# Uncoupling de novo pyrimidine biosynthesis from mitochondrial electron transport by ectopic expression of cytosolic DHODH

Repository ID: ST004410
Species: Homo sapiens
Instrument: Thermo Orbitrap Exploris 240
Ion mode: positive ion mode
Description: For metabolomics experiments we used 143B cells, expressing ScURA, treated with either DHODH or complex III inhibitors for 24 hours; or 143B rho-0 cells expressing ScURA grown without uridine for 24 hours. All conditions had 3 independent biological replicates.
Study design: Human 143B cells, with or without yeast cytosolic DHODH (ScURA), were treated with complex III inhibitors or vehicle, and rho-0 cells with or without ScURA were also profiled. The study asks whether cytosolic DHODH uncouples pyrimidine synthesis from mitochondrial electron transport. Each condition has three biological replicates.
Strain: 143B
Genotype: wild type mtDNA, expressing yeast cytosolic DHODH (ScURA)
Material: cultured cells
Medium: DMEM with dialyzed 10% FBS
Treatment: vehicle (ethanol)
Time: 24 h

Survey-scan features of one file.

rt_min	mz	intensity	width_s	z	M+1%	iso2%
4.61	343.190	1.1e5	25	-	-	-
4.61	387.154	1.0e5	10	-	-	-
4.61	87.093	7.5e4	7	-	-	-
4.62	176.066	2.9e5	30	-	-	-
4.62	389.203	1.6e5	21	-	-	-
4.62	212.090	1.5e5	36	-	-	-
4.62	329.142	7.1e4	16	-	-	-
4.64	190.107	1.1e6	5	-	-	-
4.64	370.234	8.8e5	46	1	24	-
4.64	132.105	6.3e5	7	-	-	-
4.64	212.101	1.2e5	16	-	-	-
4.64	514.312	1.0e5	42	-	-	-
4.64	231.074	9.8e4	19	-	-	-
4.64	185.048	8.3e4	27	-	-	-
4.65	240.144	1.0e5	34	-	-	-
4.67	132.098	5.9e5	7	-	-	-
4.67	132.106	2.9e5	15	-	-	-
4.67	227.064	1.1e5	29	-	-	-
4.67	530.143	7.4e4	17	-	-	-
4.68	132.109	9.6e4	17	-	-	-
4.70	194.022	1.9e5	6	-	-	-
4.73	246.108	1.2e5	34	-	-	-
4.73	123.055	1.2e5	61	-	-	-
4.73	228.123	6.3e4	77	-	-	-
4.75	195.123	6.7e5	11	-	-	-
4.76	98.071	8.8e5	4	-	-	-
4.76	103.087	7.9e5	4	-	-	-
4.76	101.071	2.3e5	5	-	-	-
4.78	190.107	1.0e6	26	-	-	-
4.79	150.060	6.7e5	4	-	-	-
4.79	491.178	8.1e4	33	-	-	-
4.79	209.069	6.1e4	49	-	-	-
4.82	212.102	1.3e5	16	-	-	-
4.84	150.062	3.3e5	12	1	19	-
4.84	133.133	1.9e5	16	-	-	-
4.84	377.011	1.0e5	16	-	-	-
4.85	194.022	4.8e5	9	-	-	-
4.85	212.090	1.6e5	16	-	-	-
4.85	270.145	7.6e4	48	-	-	-
4.85	146.027	6.7e4	21	-	-	-
4.85	223.180	6.0e4	6	-	-	-
4.87	361.146	1.8e5	15	-	-	-
4.87	405.110	1.8e5	21	1	16	-
4.89	407.159	1.7e5	13	1	18	-
4.89	166.053	1.6e5	19	-	-	-
4.89	365.055	1.1e5	15	-	-	-
4.90	195.123	6.5e5	37	-	-	-
4.90	261.121	2.7e5	78	1	17	-
4.90	280.090	1.9e5	30	-	-	-
4.90	151.055	1.6e5	16	-	-	-
4.90	423.183	1.4e5	96	-	-	-
4.90	188.035	1.2e5	17	-	-	-
4.90	172.040	7.5e4	13	-	-	-
4.90	61.011	7.5e4	12	-	-	-
4.92	151.058	3.6e5	15	-	-	-
4.92	258.108	3.1e5	33	-	-	-
4.92	102.055	2.8e5	20	-	-	-
4.92	388.190	2.1e5	16	-	-	-
4.92	148.043	1.8e5	21	-	-	-
4.92	102.037	6.2e4	17	-	-	-
4.93	446.169	7.5e4	57	-	-	-
4.93	355.029	6.3e4	12	-	-	-
4.95	236.073	1.7e5	149	-	-	-
4.96	339.621	8.3e4	14	-	-	-
4.98	133.105	4.1e5	17	-	-	-
4.99	150.062	2.9e5	7	-	-	-
4.99	139.050	2.3e5	27	-	-	-
4.99	150.063	8.1e4	10	-	-	-
5.04	310.140	9.2e4	21	-	-	-
5.04	266.013	8.6e4	59	-	-	-
5.04	234.015	6.0e4	16	-	-	-
5.06	222.097	8.8e4	27	-	-	-
5.12	205.090	8.2e4	10	-	-	-
5.13	216.066	2.3e5	49	-	-	-
5.13	455.167	8.0e4	27	-	-	-
5.13	427.154	7.2e4	53	-	-	-
5.13	207.101	6.1e4	18	-	-	-
5.15	243.053	2.5e5	17	-	-	-
5.15	188.065	1.1e5	12	-	-	-
5.17	227.079	4.7e5	18	1	15	-
5.17	235.080	2.8e5	167	-	-	-
5.17	409.187	2.7e5	13	1	27	-
5.17	431.169	1.5e5	14	1	31	-
5.17	250.064	9.4e4	19	-	-	-
5.17	207.104	8.5e4	17	-	-	-
5.17	417.189	7.9e4	16	-	-	-
5.18	188.065	1.3e5	12	-	-	-
5.20	221.092	3.0e5	4	-	-	-
5.20	166.053	3.0e5	4	-	-	-
5.20	148.043	2.1e5	4	-	-	-
5.20	213.123	1.3e5	66	-	-	-
5.20	156.991	1.2e5	6	-	-	-
5.20	130.065	8.7e4	21	-	-	-
5.20	175.087	7.8e4	15	-	-	-
5.20	189.068	6.9e4	13	-	-	-
5.20	219.076	6.8e4	19	-	-	-
5.20	276.119	6.6e4	31	-	-	-
5.21	159.092	8.4e5	18	1	12	-
5.21	146.060	1.4e5	19	-	-	-
5.21	218.092	1.0e5	20	-	-	-
5.21	443.229	7.3e4	18	-	-	-
5.23	416.185	3.5e5	19	-	-	-
5.23	460.149	2.2e5	21	-	-	-
5.23	132.081	6.6e4	20	-	-	-
5.24	249.061	7.0e5	20	-	-	-
5.24	205.103	1.1e5	17	-	-	-
5.24	475.133	7.7e4	16	-	-	-
5.26	173.092	1.1e6	13	1	8	-
5.26	170.060	1.2e5	21	-	-	-
5.27	250.051	8.0e5	81	1	9	7
5.27	212.090	1.3e5	8	-	-	-
5.27	188.066	1.2e5	13	-	-	-
5.27	205.092	1.0e5	14	-	-	-
5.27	190.077	8.8e4	17	-	-	-
5.29	445.165	5.1e5	75	-	-	-
5.29	261.144	1.2e5	33	-	-	-
5.29	188.076	1.1e5	13	-	-	-
5.30	284.197	1.1e5	43	-	-	-
5.32	286.661	6.7e4	21	-	-	-
5.34	384.180	9.3e4	25	-	-	-
5.37	86.060	3.7e5	177	-	-	-
5.37	127.050	7.0e4	35	-	-	-
5.41	118.088	2.2e5	4	-	-	-
5.41	177.087	7.5e4	36	-	-	-
5.43	315.159	1.1e5	49	-	-	-
5.44	220.118	8.1e4	4	-	-	-
5.48	212.089	1.7e5	21	-	-	-
5.48	342.202	7.3e4	49	-	-	-
5.49	204.087	1.6e5	45	-	-	-
5.49	322.187	6.9e4	30	-	-	-
5.51	212.101	1.2e5	7	-	-	-
5.52	244.079	4.3e5	39	1	12	-
5.52	203.139	3.8e5	17	1	10	-
5.52	270.106	7.2e4	21	-	-	-
5.54	85.076	8.4e5	6	-	-	-
5.54	103.087	5.0e5	5	-	-	-
5.54	98.071	4.7e5	9	-	-	-
5.54	101.071	1.4e5	6	-	-	-
5.54	118.081	1.3e5	13	-	-	-
5.54	411.285	1.2e5	17	-	-	-
5.54	159.113	1.2e5	18	-	-	-
5.54	112.087	1.1e5	16	-	-	-
5.54	218.114	9.8e4	42	-	-	-
5.54	186.076	8.4e4	45	-	-	-
5.54	119.070	6.7e4	19	-	-	-
5.54	213.101	6.7e4	20	-	-	-
5.54	131.081	6.4e4	38	-	-	-
5.55	125.130	3.8e5	6	-	-	-
5.55	357.221	1.3e5	16	-	-	-
5.55	240.143	1.3e5	173	-	-	-
5.55	214.634	1.1e5	14	-	-	-
5.55	500.297	8.1e4	16	-	-	-
5.57	118.080	1.1e5	6	-	-	-
5.57	118.092	8.5e4	14	-	-	-
5.57	185.165	7.9e4	22	-	-	-
5.58	118.083	4.1e5	9	-	-	-
5.58	118.084	3.8e5	16	-	-	-
5.58	224.128	7.8e4	23	-	-	-
5.58	240.095	7.6e4	26	-	-	-
5.58	342.212	7.6e4	31	-	-	-
5.60	203.103	2.2e5	34	-	-	-
5.60	212.101	1.5e5	20	-	-	-
5.60	758.570	1.5e5	21	-	-	-
5.60	191.111	1.4e5	56	-	-	-
5.60	385.256	8.6e4	15	-	-	-
5.60	256.059	6.3e4	31	-	-	-
5.62	356.218	7.3e5	18	-	-	-
5.62	257.074	2.5e5	13	-	-	-
5.62	373.138	1.5e5	15	-	-	-
5.62	761.589	1.1e5	20	-	-	-
5.62	291.085	7.7e4	13	-	-	-
5.63	195.123	6.7e5	7	-	-	-
5.63	130.086	1.8e5	17	-	-	-
5.63	213.095	1.7e5	32	-	-	-
5.63	79.125	1.7e5	12	-	-	-
5.63	732.554	1.6e5	21	1	54	-
5.63	786.601	1.3e5	20	-	-	-
5.63	378.133	9.0e4	19	-	-	-
5.63	331.002	8.4e4	68	-	-	-
5.63	365.272	7.2e4	12	-	-	-
5.63	260.197	6.9e4	20	-	-	-
5.63	147.076	6.4e4	48	-	-	-
5.63	73.078	6.1e4	11	-	-	-
5.65	125.130	7.3e5	7	1	18	17
5.65	162.050	2.0e5	18	-	-	-
5.65	212.090	2.0e5	17	-	-	-
5.65	273.048	7.7e4	11	-	-	-
5.66	72.082	1.2e5	11	-	-	-
5.66	62.098	9.3e4	10	-	-	-
5.66	118.104	7.8e4	13	-	-	-
5.66	759.573	7.0e4	19	-	-	-
5.68	118.089	4.6e5	6	-	-	-
5.68	364.268	3.2e5	16	-	-	-
5.68	244.129	2.8e5	36	-	-	-
5.68	126.139	2.7e5	11	-	-	-
5.68	787.604	7.6e4	20	-	-	-
5.69	126.133	1.8e5	14	-	-	-
5.69	118.090	1.5e5	14	-	-	-
5.71	70.065	8.0e5	5	-	-	-
5.71	128.143	8.2e4	11	-	-	-
